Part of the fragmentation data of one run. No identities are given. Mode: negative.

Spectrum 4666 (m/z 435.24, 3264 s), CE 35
[179.60, 0.146];
[199.05, 0.071];
[209.00, 0.056];
[223.36, 0.147];
[261.52, 0.127];
[288.98, 0.087];
[304.66, 0.094];
[329.21, 0.053];
[338.54, 0.401];
[348.47, 0.066];
[353.45, 0.062];
[371.55, 0.160];
[372.57, 0.492];
[389.15, 1.000];
[389.91, 0.159];
[391.14, 0.395];
[398.14, 0.041];
[399.04, 0.538];
[400.31, 0.302];
[417.03, 0.958];
[417.96, 0.134];
[421.06, 0.073]

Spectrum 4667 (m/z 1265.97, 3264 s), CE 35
[906.26, 0.139];
[1006.11, 0.556];
[1106.03, 1.000];
[1247.41, 0.152]

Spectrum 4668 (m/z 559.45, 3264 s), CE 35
[223.35, 0.096];
[343.96, 0.080];
[353.67, 0.045];
[427.39, 0.121];
[444.59, 0.047];
[463.98, 0.048];
[473.29, 0.184];
[500.96, 0.279];
[508.39, 0.147];
[513.39, 0.668];
[514.01, 0.067];
[515.50, 0.310];
[527.27, 0.139];
[539.21, 0.204];
[540.20, 0.056];
[540.89, 1.000];
[541.81, 0.380];
[549.98, 0.204]

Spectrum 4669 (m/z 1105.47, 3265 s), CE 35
[1050.71, 0.082];
[1085.98, 0.598];
[1087.20, 1.000]

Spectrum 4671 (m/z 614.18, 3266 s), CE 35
[408.30, 0.343];
[499.31, 0.183];
[500.52, 0.064];
[529.21, 0.041];
[531.29, 0.097];
[538.04, 0.091];
[543.35, 0.234];
[547.07, 0.345];
[553.30, 0.138];
[567.09, 0.059];
[568.19, 0.051];
[569.37, 0.047];
[581.93, 0.326];
[584.07, 0.221];
[586.08, 0.067];
[587.07, 0.210];
[593.69, 0.039];
[595.02, 0.145];
[596.11, 1.000];
[596.98, 0.167];
[604.29, 0.111];
[606.49, 0.121]

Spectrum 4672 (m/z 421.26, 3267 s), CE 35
[152.22, 0.163];
[158.89, 0.095];
[179.01, 0.092];
[188.88, 0.101];
[253.13, 0.087];
[269.19, 0.102];
[318.25, 0.099];
[321.83, 0.113];
[325.14, 0.554];
[333.15, 0.151];
[352.99, 0.131];
[357.11, 0.163];
[357.71, 0.327];
[375.35, 1.000];
[377.54, 0.183];
[378.17, 0.212];
[384.15, 0.111];
[386.04, 0.513];
[389.14, 0.251];
[393.40, 0.211];
[394.16, 0.276];
[402.94, 0.367]

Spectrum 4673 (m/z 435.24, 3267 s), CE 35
[175.88, 0.111];
[256.88, 0.265];
[264.87, 0.156];
[288.05, 0.092];
[289.28, 0.329];
[304.98, 0.227];
[339.23, 0.162];
[353.40, 0.182];
[364.34, 0.188];
[367.07, 0.481];
[369.08, 0.119];
[372.03, 0.070];
[373.60, 0.129];
[389.06, 1.000];
[391.31, 0.331];
[398.22, 0.262];
[399.16, 0.394];
[400.33, 0.180];
[401.17, 0.159];
[407.78, 0.235];
[417.02, 0.958];
[419.92, 0.154]

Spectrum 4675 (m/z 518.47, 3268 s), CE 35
[359.89, 0.064];
[372.38, 0.033];
[377.24, 0.059];
[386.03, 0.114];
[392.41, 0.119];
[421.40, 0.064];
[424.18, 0.065];
[444.95, 0.246];
[446.45, 0.064];
[455.16, 0.665];
[456.34, 0.217];
[472.05, 0.270];
[473.04, 0.427];
[474.14, 0.028];
[482.25, 1.000];
[483.21, 0.384];
[486.02, 0.266];
[499.82, 0.474];
[501.05, 0.129];
[503.40, 0.043];
[509.64, 0.354]

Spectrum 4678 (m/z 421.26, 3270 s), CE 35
[244.83, 0.074];
[247.55, 0.108];
[255.40, 0.068];
[301.13, 0.075];
[313.00, 0.109];
[325.52, 0.108];
[327.32, 0.101];
[330.91, 0.279];
[349.46, 0.246];
[352.68, 0.095];
[353.95, 0.120];
[357.20, 0.443];
[357.96, 0.117];
[372.15, 0.151];
[372.94, 0.103];
[375.39, 1.000];
[379.45, 0.120];
[384.15, 0.103];
[385.12, 0.100];
[386.10, 0.168];
[403.09, 0.404];
[404.06, 0.182]

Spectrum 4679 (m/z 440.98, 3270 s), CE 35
[195.07, 0.062];
[224.99, 0.093];
[292.90, 0.158];
[294.86, 0.078];
[309.22, 0.055];
[324.60, 0.221];
[331.12, 0.619];
[331.81, 0.072];
[344.14, 0.271];
[353.21, 0.104];
[358.31, 0.439];
[359.07, 0.091];
[381.40, 0.074];
[395.11, 0.239];
[403.28, 0.101];
[405.34, 0.118];
[406.04, 0.091];
[410.24, 0.106];
[412.34, 0.319];
[420.31, 0.330];
[421.07, 0.069];
[423.36, 1.000]

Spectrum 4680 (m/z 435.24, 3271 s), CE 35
[282.21, 0.052];
[288.89, 0.049];
[305.27, 0.075];
[321.17, 0.130];
[335.28, 0.060];
[337.13, 0.063];
[339.16, 0.158];
[340.00, 0.083];
[343.35, 0.148];
[361.11, 0.197];
[371.08, 0.172];
[376.55, 0.257];
[389.11, 0.783];
[390.96, 0.510];
[397.42, 0.082];
[398.23, 0.052];
[399.23, 1.000];
[400.15, 0.137];
[406.89, 0.168];
[415.08, 0.063];
[416.98, 0.627];
[417.77, 0.294]

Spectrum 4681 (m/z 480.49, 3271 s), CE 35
[208.99, 0.201];
[219.37, 0.674];
[319.16, 0.164];
[331.02, 0.216];
[367.95, 0.335];
[379.40, 0.165];
[385.00, 0.363];
[407.25, 0.376];
[408.14, 0.477];
[412.05, 0.489];
[420.10, 0.215];
[420.75, 0.330];
[430.22, 0.169];
[434.06, 0.545];
[435.39, 0.535];
[436.13, 0.270];
[440.84, 0.205];
[444.11, 0.394];
[445.38, 0.460];
[457.40, 1.000];
[462.04, 0.209];
[462.88, 0.192]

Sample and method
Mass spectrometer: LTQ-FT (Thermo Fisher Scientific)
Run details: blank injection
Project: LC-MS analysis of parsley
